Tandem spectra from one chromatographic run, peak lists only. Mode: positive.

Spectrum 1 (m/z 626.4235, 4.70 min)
(115.085, 3.05)
(185.124, 2.06)
(199.182, 3.44)
(215.134, 2.84)
(216.136, 6.76)
(227.176, 5.31)
(298.212, 8.91)
(329.068, 2.06)
(329.216, 2.95)
(393.973, 2.26)
(399.254, 2.01)
(400.256, 2.72)
(476.997, 2.03)
(477.994, 3.12)
(478.990, 2.06)
(495.327, 2.88)
(513.338, 4.46)
(540.004, 2.65)
(541.010, 8.70)
(559.025, 3.49)
(608.415, 6.14)
(622.034, 2.73)
(622.911, 2.08)
(623.033, 100.00)
(623.265, 3.05)
(624.035, 29.88)
(626.424, 30.76)

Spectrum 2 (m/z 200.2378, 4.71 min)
(131.070, 5.41)
(145.088, 10.10)
(146.095, 15.21)
(173.087, 6.26)
(174.092, 100.00)
(200.235, 6.73)

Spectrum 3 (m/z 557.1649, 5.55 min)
(104.109, 11.12)
(145.026, 19.42)
(149.060, 4.59)
(169.049, 29.61)
(170.055, 4.76)
(177.055, 100.00)
(178.060, 9.96)
(184.074, 37.40)
(185.073, 5.70)
(497.227, 6.14)
(540.312, 12.34)
(541.306, 5.98)

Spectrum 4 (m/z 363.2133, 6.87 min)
(169.106, 4.63)
(261.179, 4.75)
(363.213, 100.00)

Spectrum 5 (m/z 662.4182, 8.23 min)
(462.257, 15.52)
(589.358, 49.63)
(590.355, 28.33)
(622.034, 76.01)
(662.417, 100.00)

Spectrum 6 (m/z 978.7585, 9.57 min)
(282.280, 24.35)
(283.283, 3.61)
(304.259, 6.39)
(306.232, 4.91)
(306.278, 100.00)
(307.283, 26.59)
(308.293, 8.41)
(573.489, 3.81)
(575.503, 65.28)
(576.508, 31.49)
(577.517, 6.01)
(599.502, 6.56)
(600.503, 2.88)
(601.523, 2.92)

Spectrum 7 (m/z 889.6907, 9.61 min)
(184.073, 5.75)
(317.208, 5.91)
(573.491, 3.22)
(595.475, 6.56)
(596.481, 6.81)
(611.456, 3.22)
(612.469, 5.54)
(633.442, 6.56)
(889.692, 100.00)

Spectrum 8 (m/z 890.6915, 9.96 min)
(175.136, 3.65)
(261.220, 3.61)
(317.208, 18.47)
(573.479, 3.41)
(595.472, 16.62)
(596.474, 11.01)
(599.504, 5.06)
(611.472, 11.60)
(612.471, 5.18)
(633.447, 13.45)
(634.453, 4.58)
(852.827, 3.21)
(890.693, 100.00)

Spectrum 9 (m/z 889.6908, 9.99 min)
(108.087, 2.20)
(117.092, 2.11)
(163.152, 1.85)
(184.077, 2.53)
(307.271, 2.23)
(317.209, 9.55)
(318.212, 2.16)
(573.488, 4.50)
(574.489, 3.29)
(575.489, 2.18)
(595.471, 8.72)
(596.473, 4.50)
(611.457, 4.24)
(612.477, 7.44)
(613.490, 2.28)
(633.451, 6.30)
(634.451, 4.19)
(889.689, 100.00)

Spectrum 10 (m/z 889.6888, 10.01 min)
(161.131, 2.26)
(184.072, 3.31)
(261.225, 3.28)
(307.261, 3.37)
(317.204, 11.45)
(318.213, 3.31)
(573.495, 3.92)
(574.493, 4.91)
(595.471, 13.05)
(596.473, 4.72)
(611.465, 5.96)
(612.473, 2.65)
(613.476, 2.12)
(633.449, 7.75)
(634.459, 4.08)
(886.733, 2.40)
(889.690, 100.00)

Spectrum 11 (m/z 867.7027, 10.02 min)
(109.100, 4.95)
(133.102, 5.15)
(135.117, 6.43)
(147.115, 10.61)
(149.133, 7.14)
(159.118, 5.40)
(173.134, 5.15)
(184.073, 25.93)
(187.149, 10.10)
(203.041, 5.08)
(205.157, 5.02)
(239.241, 6.82)
(259.202, 19.17)
(261.218, 12.93)
(277.213, 29.08)
(278.224, 9.13)
(313.276, 11.51)
(317.246, 6.37)
(335.260, 6.88)
(573.487, 100.00)
(574.492, 36.52)
(575.487, 13.44)
(589.486, 39.67)
(590.482, 19.48)
(611.469, 61.18)
(612.423, 4.89)
(612.468, 35.82)
(613.474, 7.20)
(849.688, 5.15)
(867.713, 15.43)

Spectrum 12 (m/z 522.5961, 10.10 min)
(184.075, 5.42)
(190.903, 6.47)
(522.598, 100.00)

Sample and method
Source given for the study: food metagenome
Acquired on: maXis
Material: food and beverage
Method: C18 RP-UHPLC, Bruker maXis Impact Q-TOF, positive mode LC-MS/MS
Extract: ethanol
Project: Global Foodomics dataset 3500
